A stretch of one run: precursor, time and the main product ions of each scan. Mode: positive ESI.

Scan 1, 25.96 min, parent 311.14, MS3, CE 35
166.0150/7.2 | 167.1074/9.7 | 179.0144/4.5 | 265.1759/18.4 | 283.0262/16.3 | 293.1439/100.0

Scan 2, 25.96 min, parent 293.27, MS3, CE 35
201.9373/15.0 | 217.1020/7.9 | 220.9168/15.0 | 226.0326/7.7 | 229.9039/12.5 | 231.8761/46.5 | 243.8468/21.4 | 245.2195/100.0 | 247.1259/66.1 | 275.1310/38.1

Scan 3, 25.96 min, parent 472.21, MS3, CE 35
292.2467/42.5 | 310.2467/75.8 | 406.1957/43.2 | 418.1540/4.1 | 436.2322/22.9 | 454.3190/100.0

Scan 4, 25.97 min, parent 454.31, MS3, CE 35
166.1645/5.9 | 263.9791/4.1 | 292.2247/8.9 | 310.1758/5.9 | 388.1784/20.8 | 406.2598/100.0 | 417.8535/8.0 | 436.3234/78.1

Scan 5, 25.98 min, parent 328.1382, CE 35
311.1673/100.0

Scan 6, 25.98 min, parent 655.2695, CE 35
187.9313/71.4 | 273.3028/17.3 | 331.1707/19.8 | 367.4413/42.9 | 565.6160/27.3 | 623.4668/45.7 | 637.2362/100.0

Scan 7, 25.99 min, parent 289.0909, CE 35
126.9891/30.6 | 144.8859/9.2 | 162.9650/4.6 | 168.9585/7.9 | 181.0289/4.8 | 197.1746/4.1 | 199.0782/12.4 | 223.1655/15.4 | 225.0791/5.3 | 234.9453/7.2 | 241.0772/10.0 | 242.9309/13.5 | 252.9516/42.3 | 261.1183/9.9 | 271.1134/100.0 | 280.1389/11.5

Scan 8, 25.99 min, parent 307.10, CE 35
96.9290/4.2 | 145.0134/20.3 | 194.8786/5.2 | 199.0688/6.3 | 207.0438/7.5 | 211.0930/12.4 | 217.2707/5.0 | 219.1917/10.1 | 229.0901/10.4 | 232.9616/16.9 | 241.1235/44.1 | 245.9269/10.9 | 253.0375/30.5 | 261.1011/30.4 | 263.2133/14.2 | 265.0766/14.3 | 270.9053/71.2 | 276.9536/8.8 | 279.1270/10.1 | 288.2702/26.2 | 289.1623/100.0 | 298.2489/16.8

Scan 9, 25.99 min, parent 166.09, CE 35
119.9649/100.0 | 148.8817/6.7

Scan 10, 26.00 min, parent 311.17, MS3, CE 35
166.0892/7.6 | 167.0305/10.0 | 179.1232/4.0 | 265.1363/19.5 | 283.1237/14.1 | 293.1961/100.0

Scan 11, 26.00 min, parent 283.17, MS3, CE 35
187.9596/28.2 | 265.1880/100.0

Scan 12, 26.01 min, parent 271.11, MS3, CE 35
158.5070/9.4 | 161.2950/14.9 | 181.1940/44.1 | 186.2928/9.5 | 189.1048/10.3 | 211.1325/24.2 | 215.0900/27.9 | 222.8939/30.4 | 229.3133/14.0 | 241.0556/100.0 | 253.4602/33.2

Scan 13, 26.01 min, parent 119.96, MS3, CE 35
92.8586/100.0 | 102.9098/36.5

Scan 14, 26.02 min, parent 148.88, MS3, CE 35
121.0594/7.4 | 130.9886/100.0

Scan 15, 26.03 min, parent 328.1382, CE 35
311.1269/100.0

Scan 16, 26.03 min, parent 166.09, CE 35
119.9625/100.0 | 148.9371/7.3

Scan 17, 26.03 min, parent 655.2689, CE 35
320.0535/14.2 | 367.2962/34.8 | 410.0262/18.3 | 474.3397/7.1 | 475.2128/20.4 | 493.3726/5.7 | 519.5374/5.5 | 520.1954/10.1 | 535.4758/13.6 | 542.0378/10.1 | 565.4391/28.1 | 566.4789/6.6 | 571.1036/16.4 | 586.8746/7.5 | 592.4691/7.4 | 600.7059/8.6 | 611.2772/9.5 | 615.0734/13.3 | 619.3181/13.1 | 626.0688/37.4 | 636.1953/7.2 | 637.3454/100.0

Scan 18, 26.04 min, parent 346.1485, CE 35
244.1331/12.2 | 262.1319/100.0 | 263.1200/11.4 | 328.2120/5.7

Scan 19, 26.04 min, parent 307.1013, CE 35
111.1262/11.1 | 117.0027/5.6 | 153.0766/4.7 | 163.1528/8.1 | 164.9161/7.3 | 171.0547/5.9 | 201.0071/20.9 | 223.0789/6.8 | 228.0324/9.0 | 242.2573/7.1 | 243.0721/42.1 | 246.1929/7.1 | 247.1226/5.6 | 253.0533/18.9 | 265.2100/6.3 | 271.1301/19.3 | 277.2302/18.8 | 289.2318/100.0

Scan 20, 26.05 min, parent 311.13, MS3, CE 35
166.0113/6.4 | 167.0340/8.9 | 265.2546/19.2 | 283.1386/14.7 | 293.1550/100.0

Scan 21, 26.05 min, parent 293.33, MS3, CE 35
184.8894/5.2 | 191.9772/12.1 | 209.8900/19.8 | 217.1014/12.4 | 245.2274/57.9 | 247.3578/100.0 | 274.7960/9.1

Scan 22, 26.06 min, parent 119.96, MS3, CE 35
92.9733/100.0 | 102.9048/69.5

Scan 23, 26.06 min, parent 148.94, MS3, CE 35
131.0216/100.0

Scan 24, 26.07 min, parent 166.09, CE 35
119.9582/100.0 | 148.9312/8.0

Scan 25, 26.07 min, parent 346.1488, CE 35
119.8416/17.2 | 166.0595/100.0 | 244.1539/19.0 | 262.2201/27.6 | 263.2116/20.3 | 310.3646/8.6 | 328.2027/60.0

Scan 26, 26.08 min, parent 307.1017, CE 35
126.8940/5.7 | 144.9718/12.2 | 164.9829/9.4 | 166.8156/6.0 | 168.9765/14.3 | 181.1419/4.6 | 191.9087/4.0 | 193.1961/5.9 | 198.8752/4.1 | 216.9063/10.6 | 225.9946/7.2 | 229.2524/6.7 | 241.0371/13.3 | 242.2623/6.8 | 242.9170/8.1 | 253.0979/12.5 | 260.9860/14.4 | 270.9872/41.7 | 276.3265/5.9 | 279.2502/6.4 | 289.0476/100.0 | 298.2062/10.6

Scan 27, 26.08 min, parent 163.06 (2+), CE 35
96.9377/5.2 | 106.8442/6.0 | 114.8239/10.9 | 116.8547/67.8 | 126.9227/8.6 | 134.9418/8.1 | 144.9436/100.0

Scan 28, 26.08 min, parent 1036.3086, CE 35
415.3235/29.6 | 499.8931/14.9 | 619.1466/44.2 | 629.0477/12.7 | 690.5284/53.0 | 946.0541/18.5 | 973.2988/36.3 | 981.2136/29.4 | 1018.6108/100.0

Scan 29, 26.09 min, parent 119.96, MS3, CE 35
92.9124/100.0 | 102.7597/33.8

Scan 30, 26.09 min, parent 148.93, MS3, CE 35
130.9054/100.0

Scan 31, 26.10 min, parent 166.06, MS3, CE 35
119.8690/100.0

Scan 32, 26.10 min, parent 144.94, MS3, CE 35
98.9910/83.0 | 114.7872/100.0 | 126.8991/98.9

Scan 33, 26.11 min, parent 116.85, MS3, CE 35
68.8998/59.6 | 99.0144/100.0

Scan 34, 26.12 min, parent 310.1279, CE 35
120.0249/4.9 | 165.9942/20.2 | 177.9893/8.0 | 264.2267/22.9 | 282.1286/18.7 | 292.2137/100.0

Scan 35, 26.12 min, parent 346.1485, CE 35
244.1160/15.8 | 245.1954/4.4 | 262.1415/100.0 | 263.0171/14.8 | 327.1122/4.2 | 328.2124/4.8

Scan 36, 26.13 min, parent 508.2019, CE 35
165.9938/100.0 | 288.8722/4.3 | 328.0553/9.1 | 342.2955/4.2 | 345.9739/7.2 | 472.1873/6.3 | 480.9926/5.6 | 490.1513/15.8

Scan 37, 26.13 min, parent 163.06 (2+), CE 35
89.0187/4.2 | 96.9449/5.2 | 106.8197/5.5 | 114.8547/6.7 | 116.9682/56.6 | 126.9211/12.8 | 134.9588/12.3 | 144.8514/100.0

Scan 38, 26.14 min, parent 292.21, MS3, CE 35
96.8631/6.8 | 143.0710/6.5 | 198.1165/8.1 | 216.0678/14.1 | 227.1015/4.5 | 228.1469/5.1 | 244.0797/100.0 | 246.1113/54.9 | 274.1620/4.5

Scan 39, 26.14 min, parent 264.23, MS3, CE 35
120.0666/28.0 | 130.0899/8.4 | 132.0144/37.2 | 134.0108/6.8 | 144.0512/55.3 | 155.9649/21.8 | 162.0563/6.8 | 167.9250/34.1 | 169.2419/5.6 | 173.8889/13.2 | 182.1834/7.7 | 184.0004/4.1 | 186.1103/50.9 | 192.1220/7.3 | 198.0524/5.5 | 204.1683/10.0 | 210.1938/12.1 | 217.0256/11.9 | 228.1402/21.1 | 234.0467/6.5 | 246.2071/100.0

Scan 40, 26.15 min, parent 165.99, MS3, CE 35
120.0638/100.0 | 148.8793/4.3

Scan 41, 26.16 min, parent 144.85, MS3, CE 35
127.0845/31.1 | 142.2794/100.0

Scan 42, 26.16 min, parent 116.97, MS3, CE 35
100.2955/100.0

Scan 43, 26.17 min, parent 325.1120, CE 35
144.9569/6.0 | 222.8613/4.2 | 253.0857/6.8 | 258.7796/12.9 | 268.1881/10.6 | 269.2167/10.6 | 270.9804/25.1 | 288.1908/9.8 | 288.8392/100.0 | 306.9211/18.3

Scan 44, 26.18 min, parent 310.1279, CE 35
166.0769/18.2 | 178.0541/7.0 | 264.1779/21.9 | 282.1359/15.4 | 292.1516/100.0

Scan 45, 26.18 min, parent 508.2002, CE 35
166.0535/100.0 | 327.6858/4.0 | 490.0924/15.2

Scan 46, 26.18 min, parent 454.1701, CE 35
166.0041/100.0 | 289.1861/9.0 | 291.1254/4.7 | 327.8798/8.3 | 435.7722/8.9 | 436.4336/6.3 | 445.1984/4.7

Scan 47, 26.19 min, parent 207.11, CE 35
88.9064/8.0 | 109.1315/5.3 | 121.0329/4.8 | 125.1584/4.1 | 128.9118/7.5 | 133.0110/41.8 | 139.0658/7.3 | 145.0840/23.1 | 148.9731/4.9 | 151.0010/78.5 | 161.1259/17.9 | 165.0257/31.1 | 169.0091/5.8 | 170.8514/5.7 | 176.9875/10.6 | 178.9951/33.5 | 189.0943/100.0 | 192.1011/5.1 | 197.9463/29.9

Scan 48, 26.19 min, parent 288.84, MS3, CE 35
222.9709/48.4 | 271.3850/100.0

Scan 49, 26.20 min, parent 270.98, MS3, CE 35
96.7081/26.1 | 99.1957/14.4 | 110.7328/25.9 | 119.0852/21.7 | 127.0056/19.2 | 140.9911/30.8 | 144.8906/9.7 | 152.8898/45.0 | 163.2294/22.3 | 185.0334/23.8 | 195.1190/48.7 | 205.1464/20.7 | 211.2379/18.5 | 214.9582/20.3 | 235.3148/100.0 | 241.1766/66.3 | 253.1975/84.6

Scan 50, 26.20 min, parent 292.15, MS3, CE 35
96.9274/5.8 | 198.1646/9.8 | 216.0842/17.4 | 227.1421/7.4 | 228.1069/6.4 | 244.0867/100.0 | 246.1238/48.2 | 274.1837/7.9

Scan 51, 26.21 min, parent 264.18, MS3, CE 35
99.7660/6.5 | 120.0276/72.5 | 129.9932/25.4 | 131.9121/91.8 | 134.1618/21.8 | 144.0165/96.5 | 156.1529/13.9 | 161.9913/10.7 | 168.1157/74.3 | 173.7872/9.2 | 185.5767/6.8 | 186.3058/6.6 | 197.8038/4.4 | 200.0866/9.7 | 209.9072/8.4 | 216.0431/22.9 | 217.1985/40.7 | 228.2292/18.8 | 234.0365/14.0 | 234.9954/11.1 | 246.1748/100.0

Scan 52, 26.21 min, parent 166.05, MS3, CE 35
119.9889/100.0 | 149.0536/4.5

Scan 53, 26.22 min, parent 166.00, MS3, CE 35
120.0009/100.0 | 149.0795/8.1

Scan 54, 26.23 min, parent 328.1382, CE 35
310.1286/100.0

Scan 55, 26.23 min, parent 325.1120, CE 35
144.9230/7.5 | 162.9925/12.6 | 258.9096/18.9 | 268.1824/22.6 | 269.2776/8.2 | 270.9740/27.0 | 288.8989/100.0 | 307.2333/12.3

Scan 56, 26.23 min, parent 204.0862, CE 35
95.9624/15.9 | 113.9389/57.7 | 125.9723/29.3 | 127.0271/4.2 | 138.0219/26.8 | 144.0005/11.5 | 145.0368/5.9 | 149.9978/7.7 | 155.9741/22.0 | 168.0118/100.0 | 186.0308/43.7

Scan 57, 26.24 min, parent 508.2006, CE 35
166.0623/100.0 | 345.9047/6.2 | 489.9488/15.6

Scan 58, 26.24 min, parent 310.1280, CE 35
119.9644/5.5 | 166.0007/23.4 | 178.0792/8.0 | 264.1437/26.0 | 282.0705/17.6 | 292.1182/100.0

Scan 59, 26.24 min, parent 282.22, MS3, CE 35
223.4272/6.0 | 259.3940/7.3 | 264.1427/100.0

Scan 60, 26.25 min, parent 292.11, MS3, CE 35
120.0138/18.8 | 232.2312/13.2 | 244.2010/100.0 | 264.1235/29.5

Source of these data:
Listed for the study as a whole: food metagenome, blank sample
Acquired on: LTQ-FT (Thermo Fisher Scientific)
Sample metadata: food: Honey; organism: food metagenome
Title: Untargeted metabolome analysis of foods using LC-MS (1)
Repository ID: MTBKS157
